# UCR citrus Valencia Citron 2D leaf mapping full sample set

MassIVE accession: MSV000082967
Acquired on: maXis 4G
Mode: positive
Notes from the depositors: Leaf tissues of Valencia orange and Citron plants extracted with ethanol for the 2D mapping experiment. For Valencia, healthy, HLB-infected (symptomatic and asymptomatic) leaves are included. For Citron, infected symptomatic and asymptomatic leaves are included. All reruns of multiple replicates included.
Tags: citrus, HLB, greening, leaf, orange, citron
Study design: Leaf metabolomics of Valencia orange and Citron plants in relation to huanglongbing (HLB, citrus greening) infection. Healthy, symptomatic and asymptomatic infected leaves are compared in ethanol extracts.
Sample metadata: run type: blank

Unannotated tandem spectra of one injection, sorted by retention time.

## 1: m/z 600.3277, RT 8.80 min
large (>33%) at m/z 600.3295 105.0679.
medium (8-33%) at m/z 375.1988 597.3191 435.2234 598.3337 303.1496 235.1418 401.3506 101.0955 311.2057 377.1967 416.2633.
small (<8%) at m/z 155.0651 548.2912 551.3004 597.8663 131.0863 290.1401 343.9936 350.1765 397.2126.

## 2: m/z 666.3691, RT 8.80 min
large (>33%) at m/z 666.3640 663.4641.
medium (8-33%) at m/z 105.0671 664.4702 664.3975 463.2811 430.2017 561.0271 449.7440 574.2683 397.2035 199.1190 505.2573 511.1397 375.1982 174.0781 471.1091 551.2964 196.0825 215.0943 269.1533 376.1908.

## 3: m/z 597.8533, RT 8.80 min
large (>33%) at m/z 105.0695 463.2478 551.3104 287.1472 176.1084 159.0652 483.3135.
medium (8-33%) at m/z 414.1935 328.1702 355.0815 85.0935 538.3121 447.0263 331.1657 484.2758 591.2280 305.1232 327.1543 215.9847 397.2014 571.2344 88.0509.

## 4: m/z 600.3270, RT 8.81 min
large (>33%) at m/z 600.3260 105.0681.
medium (8-33%) at m/z 597.3301 597.8446 598.3425 240.1163 419.2230.
small (<8%) at m/z 375.1935 287.1533 417.2165 339.1667 365.1486 223.1086 463.2379 185.0640 360.2040 133.0883 171.0610 224.0289 507.2785 538.0419 565.0707.

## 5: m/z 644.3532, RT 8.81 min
large (>33%) at m/z 644.3531 105.0684 641.3564.
medium (8-33%) at m/z 641.8833 642.3687 405.2174 251.1159 177.1050 529.8151 241.0759 459.2880 87.0431 127.0409 156.0732 572.2417 629.7678 109.0999 283.1705 247.1759 247.2157 271.1644 331.1623.

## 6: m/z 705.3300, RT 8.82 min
large (>33%) at m/z 608.2685 609.2712.
medium (8-33%) at m/z 475.2070 535.2408 432.1766 386.1525 548.2241 594.2495 460.1928 608.2060 113.0941 506.1811 520.2477 420.1790.
small (<8%) at m/z 233.0658 419.1664 269.1053 367.1065 476.2215 536.2643 610.3055 702.2673.

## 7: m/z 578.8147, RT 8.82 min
large (>33%) at m/z 578.8177.
medium (8-33%) at m/z 105.0676 535.2749 537.2725 413.1972 575.8117 106.0712 419.2260 575.4159 242.9436 418.1910 433.2071 473.1727 262.1246 373.2076 527.1918.
small (<8%) at m/z 150.0649 536.2769 122.0663 171.0582 421.2053 529.2161.

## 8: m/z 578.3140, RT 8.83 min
large (>33%) at m/z 578.3118 535.2720 105.0678.
medium (8-33%) at m/z 536.2708 576.4044 433.1929 575.4348 576.3184.
small (<8%) at m/z 131.0678 418.1759 575.3059 575.8007 251.1383 106.0754 440.1736 537.2757 463.2498 172.0653 420.1843 432.1924 515.7850 475.2795.

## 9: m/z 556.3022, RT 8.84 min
large (>33%) at m/z 556.3029 105.0684.
medium (8-33%) at m/z 287.1490 317.1701 553.7880 554.3389 360.6821 553.2963 246.1128 327.1841 402.2578 121.0642 79.0517 133.0795 523.2371 127.0727 314.1645 374.2203 430.2259 224.0668 337.1672 430.2662.

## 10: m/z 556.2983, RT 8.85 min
large (>33%) at m/z 105.0679 556.3007 553.2901.
medium (8-33%) at m/z 106.0697 171.0615 287.1458 271.1471 215.1050 517.0802 554.3156 366.1720 532.7605 554.7895 554.5562 155.0657 532.5275 507.2719 166.0870 225.1231 360.1987 360.0864 500.7740.

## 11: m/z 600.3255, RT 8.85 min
large (>33%) at m/z 600.3246 105.0647.
medium (8-33%) at m/z 597.3135 375.1991 269.1793 284.1334 569.3132 597.8190 232.1266 159.0668 598.3552 199.0860 232.0874 313.1554 523.2680 392.1609 251.1298 364.1682 225.1629 501.2653 557.3043 111.0404.

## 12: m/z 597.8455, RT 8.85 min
large (>33%) at m/z 105.0674.
medium (8-33%) at m/z 271.1478 106.0742 328.1661 166.0875 177.1120 140.0588 578.5812 485.2926 404.4706 158.0511 204.0974 329.1804 457.1045 479.2340 532.2070 103.0488 134.0305 331.1745 486.2807 429.1986 339.1860.

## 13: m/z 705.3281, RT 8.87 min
large (>33%) at m/z 608.2645 609.2648.
medium (8-33%) at m/z 475.2094 535.2309 607.2567 610.2679.
small (<8%) at m/z 549.2416 447.2153 460.1826 536.2455 503.1966 565.2495 419.2297 477.2263 237.1332 433.2015 504.2465 532.2776 373.0749 276.1714 533.2274 321.2190.

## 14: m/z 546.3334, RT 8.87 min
large (>33%) at m/z 375.1710 487.2912.
medium (8-33%) at m/z 431.2393 263.0494 488.3083 319.1044 509.2878 105.0700 432.2419 376.1766 510.2740 320.1114.
small (<8%) at m/z 343.3690 487.3667 243.0829 263.1096 377.0873 264.0459 343.1570 158.0745 429.2129 199.1474.

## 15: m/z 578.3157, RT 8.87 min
large (>33%) at m/z 578.3170 105.0687.
medium (8-33%) at m/z 535.2755 106.0734 575.4146 283.0230 536.2241 491.3574.
small (<8%) at m/z 575.3099 199.0885 169.0800 575.0303 575.8120 316.1714 251.1380 389.9678 562.1186 128.0416 354.1865 419.2263 575.1117 304.1365.

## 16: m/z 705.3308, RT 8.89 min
large (>33%) at m/z 608.2639 609.2646.
medium (8-33%) at m/z 535.2376 447.2170 476.2144 475.2097 610.2682 563.2765.
small (<8%) at m/z 475.1775 448.2270 531.2624 433.1945 369.1497 249.1434 383.1324 393.2102 532.2631 205.0788 449.2319 536.2457 223.1308 550.2523.

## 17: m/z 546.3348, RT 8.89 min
large (>33%) at m/z 375.1720 487.2986 105.0686 263.0425 319.1082 509.2798.
medium (8-33%) at m/z 376.1731 320.1153 431.2310 488.2967 520.7797 375.2117 489.2979 433.2491 257.1404 307.9743 432.2279 243.1048 79.0540 265.0529 313.1827 166.0689.

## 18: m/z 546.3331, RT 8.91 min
large (>33%) at m/z 487.3012 375.1718 319.1064 431.2359 488.2978 509.2883 263.0518 105.0677.
medium (8-33%) at m/z 320.1219 432.2384 321.1736 376.1862 311.2994 431.8586 484.5923 199.0259 221.1331 406.2306 488.3448 512.7727 377.1643 421.2869.

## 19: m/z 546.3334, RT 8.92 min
large (>33%) at m/z 487.2943 375.1691 431.2332 488.3018.
medium (8-33%) at m/z 376.1652 263.0436 509.2799 105.0729 319.1110 503.2517 151.9555 432.2542 405.2850 500.0340 543.3827.
small (<8%) at m/z 518.5046 222.8496 432.2198 480.7328 374.2093 486.7188 544.3182.

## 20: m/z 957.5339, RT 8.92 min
large (>33%) at m/z 957.5357.
medium (8-33%) at m/z 199.0927.
small (<8%) at m/z 953.5723 228.1493 259.1059 486.9700 954.6219 133.0828 391.1641 507.2754 171.0631 139.0646 744.6794 436.2456 673.3010 918.1937 156.0757 315.1742 639.3750 155.0693 159.0957 183.0824.

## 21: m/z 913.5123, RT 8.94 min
large (>33%) at m/z 913.5095.
medium (8-33%) at m/z 463.2484 910.5571 287.1415 479.2354 730.1884.
small (<8%) at m/z 204.0964 419.2220 472.9895 185.0762 199.0970 373.2144 712.7527 392.2052 431.2550 127.0336 259.1155 577.3026 117.0777 200.0715 847.8474 228.0724.

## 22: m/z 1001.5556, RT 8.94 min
large (>33%) at m/z 1001.5583.
medium (8-33%) at m/z 89.0581 199.0893.
small (<8%) at m/z 997.6084 463.2459 552.3125 551.3055 998.5800 640.1605 375.2014 171.0587 251.1525 200.1024 331.1624 173.0688 936.8972 225.1140 583.9722 988.6050 243.1225 392.1902 687.4580.

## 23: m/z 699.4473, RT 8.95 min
large (>33%) at m/z 699.4413.
medium (8-33%) at m/z 697.4086 147.1257 159.1404 143.0929 389.2209 89.0553 165.0567 574.7436.
small (<8%) at m/z 629.4239 697.2803 196.1118 201.1567 115.0687 451.7538 509.2601 333.1980 618.5812 331.1841 526.9579 531.2856 673.2181.

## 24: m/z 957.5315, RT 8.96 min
large (>33%) at m/z 957.5301.
medium (8-33%) at m/z 259.1140 199.0856.
small (<8%) at m/z 243.1205 953.5670 398.1309 303.1392 391.1925 299.9295 507.2814 929.6443 215.0781 247.0277 566.7112 435.2190 105.0683 133.0877 419.1875 585.1752 632.8890 182.1005 244.1171.

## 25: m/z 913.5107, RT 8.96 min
large (>33%) at m/z 913.5098.
medium (8-33%) at m/z 287.1476 80.9521 202.0750 276.1182 243.1199 463.2563 282.9919 419.2442 339.3035 729.1406 435.2105 205.0516 911.4823 391.2182 586.1802 607.2997 230.0070 651.2197 471.1518 441.2612.
small (<8%) at m/z 341.0229.

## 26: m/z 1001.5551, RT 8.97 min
large (>33%) at m/z 1001.5560.
medium (8-33%) at m/z 185.0765 287.1371 395.2123 568.3054 591.7859 419.1941 441.0830 216.0872 347.1717 569.1877 793.3564 554.2264 882.4570 215.0883 897.5381 998.6635 999.1871 243.1160 377.2067 524.2539 614.1729.

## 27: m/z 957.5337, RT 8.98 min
large (>33%) at m/z 957.5273.
medium (8-33%) at m/z 629.2325 738.7344.
small (<8%) at m/z 313.2632 435.2161 833.5389 188.0621 771.6143 953.5853 413.1351 630.2398 442.2452 607.2807 215.0924 261.9074 626.0491 627.3217 303.1603 937.6080 139.0745 387.1700 523.2831.

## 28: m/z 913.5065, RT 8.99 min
large (>33%) at m/z 913.5087.
medium (8-33%) at m/z 183.0975.
small (<8%) at m/z 214.0870 199.0882 463.2536 184.0973 332.1809 446.1004 251.1428 303.1530 259.1151 803.0592 435.2218 287.1385 910.4554 89.0563 215.0896 579.2399 910.5912 171.0625 244.9405 911.6051.

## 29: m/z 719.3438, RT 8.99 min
large (>33%) at m/z 622.2773 623.2783.
medium (8-33%) at m/z 247.2064 549.2485 521.2637 386.1404 448.2131 670.5940 686.1381 418.1390 476.2127 369.1576 269.1274 447.1794 615.2278 624.2845 437.2729 623.4910 447.2118 490.2427 251.0795 355.6729.

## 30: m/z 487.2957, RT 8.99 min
large (>33%) at m/z 431.2333 375.1699 487.2891 263.0473 319.1043 432.2245.
medium (8-33%) at m/z 376.1715 320.1103 485.2735 339.2845 107.9620 376.2478 398.0922 141.0132 147.1219 319.0533 323.1301 417.2022 115.0732 233.0379 318.9224 337.1169.
